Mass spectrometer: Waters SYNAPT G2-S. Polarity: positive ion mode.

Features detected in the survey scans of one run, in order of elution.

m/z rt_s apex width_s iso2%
171.149 9 4.0e2 16 -
144.992 15 9.1e2 8 -
159.957 20 5.4e2 10 -
131.012 27 6.5e3 6 -
189.047 27 5.3e3 3 -
143.042 27 4.2e3 3 -
144.992 28 5.1e3 4 -
125.986 28 9.8e2 3 -
189.160 30 5.0e3 3 -
347.121 30 2.5e3 3 -
203.053 32 2.0e3 5 -
100.076 32 6.9e2 7 -
225.123 33 6.3e3 6 -
141.066 33 4.3e3 7 -
160.097 33 4.0e3 4 -
705.185 33 3.3e3 5 -
689.209 33 2.0e3 6 -
157.061 33 1.3e3 4 -
110.071 34 6.3e3 5 -
171.076 34 6.0e3 5 -
277.089 34 5.8e3 5 -
132.066 34 5.2e3 4 -
129.102 34 4.9e3 4 -
152.082 34 3.6e3 4 -
453.124 34 3.5e3 5 -
174.113 34 3.5e3 5 -
156.076 34 3.0e3 5 -
293.063 34 2.6e3 5 -
125.071 34 2.4e3 5 -
102.055 34 2.3e3 5 -
351.067 34 1.2e3 5 -
244.079 34 1.1e3 7 -
171.113 34 9.5e2 5 -
244.129 34 7.9e2 6 -
175.072 34 5.0e2 7 -
245.113 35 4.6e3 6 -
187.108 35 2.5e3 5 -
265.085 35 2.2e3 5 -
409.074 35 1.8e3 4 -
351.175 35 1.7e3 3 -
247.128 35 1.6e3 4 -
393.100 35 1.4e3 4 -
278.123 35 1.4e3 3 -
260.113 35 1.3e3 4 -
147.113 35 1.3e3 5 -
186.076 35 1.1e3 3 -
142.086 35 9.8e2 7 -
228.098 35 9.6e2 4 -
146.027 35 9.2e2 6 -
250.093 35 8.6e2 7 -
276.119 35 8.0e2 6 -
255.133 35 7.3e2 6 -
159.077 35 6.0e2 6 -
272.171 35 4.4e2 7 -
201.124 35 4.0e2 7 -
325.112 35 3.6e2 9 -
231.170 37 6.1e3 6 -
189.087 37 5.9e3 5 -
298.093 37 5.7e3 4 -
287.142 37 5.2e3 8 -
110.060 37 4.7e3 5 -
170.093 37 4.6e3 7 -
162.022 37 3.7e3 3 -
150.078 37 3.2e3 6 -
321.116 37 2.8e3 5 -
128.107 37 2.5e3 4 -
337.089 37 2.3e3 4 -
101.059 37 2.0e3 4 -
142.050 37 1.7e3 3 -
239.139 37 1.7e3 4 -
370.135 37 1.6e3 3 -
237.036 37 1.6e3 3 -
216.098 37 1.6e3 6 -
241.031 37 1.4e3 3 -
175.119 37 1.2e3 4 -
258.145 37 1.2e3 4 -
217.068 37 1.1e3 3 -
242.102 37 1.0e3 5 -
202.083 37 9.7e2 6 -
185.042 37 8.4e2 5 -
218.103 37 7.3e2 6 -
172.108 37 7.0e2 7 -
246.145 37 6.2e2 6 -
331.151 37 5.8e2 4 -
261.094 37 5.8e2 4 -
216.087 37 4.7e2 6 -
154.000 37 4.6e2 6 -
124.087 38 6.6e3 4 -
166.098 38 5.6e3 4 -
130.122 38 5.3e3 3 -
194.093 38 2.7e3 4 -
183.113 38 2.2e3 6 -
172.060 38 2.1e3 3 -
261.145 38 2.0e3 3 -
158.081 38 1.2e3 5 -
199.107 38 8.9e2 9 -
147.076 38 3.8e2 10 -
133.061 39 3.0e3 4 -
252.972 39 2.6e3 5 -
273.156 39 1.8e3 7 -
236.999 39 1.3e3 3 -
158.027 39 9.7e2 6 -
112.022 39 3.5e2 6 -
250.038 40 6.2e3 4 -
186.022 40 6.1e3 4 -
361.171 40 5.4e3 5 -
393.982 40 5.3e3 6 -
230.990 40 4.8e3 6 -
154.098 40 3.7e3 3 -
180.000 40 2.5e3 8 -
204.032 40 2.3e3 5 -
139.003 40 2.3e3 3 -
175.024 40 2.3e3 3 -
129.018 40 2.2e3 6 -
111.008 40 1.6e3 13 -
458.128 40 1.5e3 3 -
437.972 40 1.3e3 3 -
258.097 40 1.3e3 12 -
232.028 40 1.2e3 5 -
201.956 40 1.1e3 9 -
189.005 40 9.7e2 3 -
991.333 40 8.1e2 4 -
347.977 40 5.6e2 7 -
277.094 40 5.1e2 4 -
213.087 41 5.5e3 7 -
402.087 41 4.1e3 3 -
195.076 41 1.6e3 9 -
214.071 41 1.4e3 7 -
440.979 41 4.3e2 7 -
200.103 42 6.5e3 6 -
269.124 42 5.7e3 5 -
245.077 42 5.1e3 3 -
125.035 42 4.7e3 3 -
128.082 42 4.7e3 3 -
269.074 42 4.3e3 5 -
337.089 42 4.1e3 4 -
157.097 42 3.6e3 4 -
189.123 42 2.7e3 4 -
167.045 42 2.3e3 3 -
391.028 42 1.9e3 4 -
305.134 42 1.8e3 5 -
115.050 42 1.8e3 7 -
129.066 42 1.7e3 3 -
175.119 42 1.6e3 4 -
111.056 42 1.5e3 5 -
148.040 42 1.2e3 4 -
160.061 42 1.1e3 7 -
166.049 42 1.1e3 4 -
245.150 43 6.5e3 3 -
330.118 43 6.0e3 4 -
331.161 43 5.8e3 3 -
351.158 43 5.4e3 5 -
302.087 43 4.7e3 5 -
112.051 43 4.5e3 5 -
145.049 43 3.9e3 4 -
226.082 43 3.8e3 3 -
332.158 43 3.2e3 4 -
223.108 43 3.1e3 6 -
244.118 43 3.1e3 3 -
172.097 43 2.7e3 4 -
185.092 43 2.7e3 5 -
203.139 43 2.6e3 4 -
154.086 43 2.2e3 5 -
216.123 43 2.1e3 4 -
156.102 43 2.0e3 5 -
276.108 43 1.9e3 5 -
248.113 43 1.8e3 4 -
152.071 43 1.7e3 5 -
124.039 43 1.7e3 4 -
154.050 43 1.7e3 6 -
200.092 43 1.5e3 5 -
242.114 43 1.5e3 5 -
226.119 43 1.3e3 8 -
348.069 43 1.2e3 5 -
234.133 43 1.1e3 4 -
244.093 43 1.1e3 11 -
261.144 43 1.1e3 6 -
190.107 43 9.9e2 7 -
288.108 43 9.2e2 5 -
184.097 43 8.1e2 14 -
202.107 43 8.0e2 3 -
174.112 43 7.9e2 7 -
108.044 43 7.9e2 6 -
300.119 43 7.7e2 7 -
302.135 43 6.8e2 16 -
163.060 43 6.7e2 11 -
185.128 43 4.5e2 7 -
155.082 44 6.7e3 4 -
290.124 44 5.8e3 6 -
138.055 44 4.7e3 4 -
142.086 44 3.1e3 4 -
507.061 44 2.6e3 4 -
168.066 44 2.6e3 6 -
491.086 44 2.5e3 3 -
453.124 44 2.4e3 3 -
226.069 44 2.3e3 4 -
243.097 44 2.1e3 6 -
393.099 44 1.8e3 3 -
125.071 44 1.8e3 6 -
442.189 44 1.8e3 4 -
